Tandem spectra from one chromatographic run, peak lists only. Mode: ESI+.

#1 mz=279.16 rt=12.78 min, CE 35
m_z <- c(205.00, 149.06)
rel_int <- c(100, 24)

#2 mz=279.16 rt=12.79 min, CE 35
m_z <- c(205.04, 149.07)
rel_int <- c(100, 21)

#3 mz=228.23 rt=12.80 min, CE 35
m_z <- c(88.07, 102.09, 116.23, 130.18, 144.19, 158.18, 71.07, 172.33, 74.03, 211.17, 100.05, 186.17, 97.13, 193.32, 210.18, 83.01, 95.10, 85.03, 191.27, 209.21, 111.13)
rel_int <- c(100, 92, 44, 23, 14, 12, 9, 9, 8, 8, 8, 7, 7, 6, 6, 5, 5, 5, 5, 4, 4)

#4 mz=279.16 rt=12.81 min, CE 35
m_z <- c(205.01, 149.07)
rel_int <- c(100, 20)

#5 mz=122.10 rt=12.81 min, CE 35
m_z <- c(104.08, 101.99, 81.47)
rel_int <- c(100, 100, 10)

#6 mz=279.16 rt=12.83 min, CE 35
m_z <- c(205.04, 149.07)
rel_int <- c(100, 17)

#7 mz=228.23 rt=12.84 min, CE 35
m_z <- c(88.00, 102.11, 116.09, 130.14, 144.10, 73.94, 158.26, 172.18, 100.04, 71.03, 186.19, 211.23, 191.22, 97.02, 85.10, 95.03, 210.25, 83.10, 209.14)
rel_int <- c(100, 80, 39, 19, 11, 11, 10, 9, 9, 8, 6, 6, 6, 5, 5, 5, 5, 5, 4)

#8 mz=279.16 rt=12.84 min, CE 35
m_z <- c(205.08, 149.04)
rel_int <- c(100, 17)

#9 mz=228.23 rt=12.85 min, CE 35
m_z <- c(88.05, 102.08, 116.10, 130.11, 144.10, 158.13, 172.15, 74.05, 100.17, 97.11, 186.23, 71.00, 210.20, 82.99, 95.09, 211.18, 110.97, 85.07)
rel_int <- c(100, 91, 41, 20, 14, 11, 10, 10, 7, 7, 7, 6, 6, 6, 6, 5, 5, 4)

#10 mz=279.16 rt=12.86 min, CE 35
m_z <- c(204.99, 149.04)
rel_int <- c(100, 16)

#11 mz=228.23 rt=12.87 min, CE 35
m_z <- c(88.01, 102.09, 116.12, 130.12, 144.14, 158.23, 172.29, 74.04, 186.22, 97.10, 100.05, 70.98, 211.16, 95.11, 83.06, 85.17, 210.17, 135.20, 193.22, 86.13)
rel_int <- c(100, 92, 43, 19, 12, 11, 9, 9, 8, 7, 7, 7, 6, 6, 6, 5, 5, 5, 4, 4)

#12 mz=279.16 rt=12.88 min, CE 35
m_z <- c(205.00, 149.09, 261.26)
rel_int <- c(100, 17, 5)

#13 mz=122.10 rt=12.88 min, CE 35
m_z <- c(103.99, 102.00, 81.46)
rel_int <- c(100, 85, 8)

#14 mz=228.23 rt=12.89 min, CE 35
m_z <- c(88.05, 102.12, 116.10, 130.14, 144.19, 158.16, 100.06, 74.03, 172.24, 211.16, 97.11, 186.27, 85.15, 71.10, 210.28, 95.08, 83.16, 193.28, 209.25, 191.27)
rel_int <- c(100, 89, 44, 19, 15, 11, 9, 9, 9, 8, 8, 7, 6, 6, 6, 6, 6, 5, 4, 4)

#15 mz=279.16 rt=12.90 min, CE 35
m_z <- c(205.00, 149.06, 261.23)
rel_int <- c(100, 17, 7)

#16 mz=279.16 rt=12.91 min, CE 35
m_z <- c(205.08, 149.09, 261.25, 243.21)
rel_int <- c(100, 18, 10, 4)

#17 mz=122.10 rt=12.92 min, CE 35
m_z <- c(104.08, 102.02, 81.43, 94.11)
rel_int <- c(100, 67, 8, 5)

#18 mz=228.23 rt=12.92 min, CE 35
m_z <- c(88.08, 102.05, 116.07, 130.18, 144.16, 158.09, 211.19, 210.20, 74.04, 172.18, 193.21, 209.24, 186.27, 100.05, 71.07, 97.06, 95.06, 85.11, 83.09, 111.10, 191.30)
rel_int <- c(100, 97, 39, 22, 14, 14, 13, 12, 11, 11, 9, 8, 7, 7, 6, 6, 5, 5, 5, 4, 4)

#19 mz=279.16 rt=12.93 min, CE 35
m_z <- c(205.05, 149.06, 261.25)
rel_int <- c(100, 16, 11)

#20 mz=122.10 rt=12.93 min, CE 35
m_z <- c(104.04, 102.02, 81.49, 94.12)
rel_int <- c(100, 76, 8, 4)

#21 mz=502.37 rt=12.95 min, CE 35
m_z <- c(485.32, 359.21)
rel_int <- c(100, 5)

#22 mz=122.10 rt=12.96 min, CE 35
m_z <- c(104.00, 102.05, 81.54, 93.98)
rel_int <- c(100, 84, 9, 5)

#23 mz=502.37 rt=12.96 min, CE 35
m_z <- c(485.32, 359.21)
rel_int <- c(100, 4)

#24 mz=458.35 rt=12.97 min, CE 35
m_z <- c(441.23)
rel_int <- c(100)

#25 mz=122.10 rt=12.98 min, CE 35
m_z <- c(103.97, 102.09, 81.51, 94.07)
rel_int <- c(100, 50, 7, 4)

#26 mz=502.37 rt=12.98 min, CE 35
m_z <- c(485.32, 484.70, 359.20)
rel_int <- c(100, 6, 6)

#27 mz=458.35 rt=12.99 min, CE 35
m_z <- c(441.30)
rel_int <- c(100)

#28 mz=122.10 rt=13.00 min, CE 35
m_z <- c(102.06, 104.08, 81.42)
rel_int <- c(100, 95, 11)

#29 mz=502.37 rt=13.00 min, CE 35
m_z <- c(485.32, 359.21)
rel_int <- c(100, 5)

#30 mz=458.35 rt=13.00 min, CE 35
m_z <- c(441.27)
rel_int <- c(100)

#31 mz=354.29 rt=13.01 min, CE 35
m_z <- c(175.11, 103.07, 267.00, 337.23, 336.48, 335.32, 261.24, 285.04)
rel_int <- c(100, 79, 27, 26, 18, 9, 8, 4)

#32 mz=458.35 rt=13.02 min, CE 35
m_z <- c(441.34)
rel_int <- c(100)

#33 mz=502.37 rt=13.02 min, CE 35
m_z <- c(485.32, 359.20)
rel_int <- c(100, 5)

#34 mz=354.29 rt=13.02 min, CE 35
m_z <- c(175.13, 103.07, 337.19, 267.00, 336.33, 335.27, 261.24)
rel_int <- c(100, 78, 29, 25, 18, 11, 9)

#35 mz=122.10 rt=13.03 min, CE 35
m_z <- c(102.07, 104.04, 81.46)
rel_int <- c(100, 93, 11)

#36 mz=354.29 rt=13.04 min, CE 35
m_z <- c(175.13, 103.07, 267.02, 337.24, 336.40, 261.22, 335.28, 285.00)
rel_int <- c(100, 81, 34, 32, 21, 13, 10, 5)

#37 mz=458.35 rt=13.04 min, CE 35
m_z <- c(441.24, 315.18)
rel_int <- c(100, 4)

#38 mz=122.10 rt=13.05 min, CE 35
m_z <- c(104.06, 102.03, 81.52)
rel_int <- c(100, 75, 10)

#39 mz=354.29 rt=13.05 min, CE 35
m_z <- c(175.08, 103.06, 337.22, 267.00, 336.38, 261.27, 335.26, 284.95, 156.20, 243.25)
rel_int <- c(100, 82, 30, 30, 21, 17, 11, 5, 5, 4)

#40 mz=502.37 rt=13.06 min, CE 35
m_z <- c(485.33, 359.24)
rel_int <- c(100, 6)
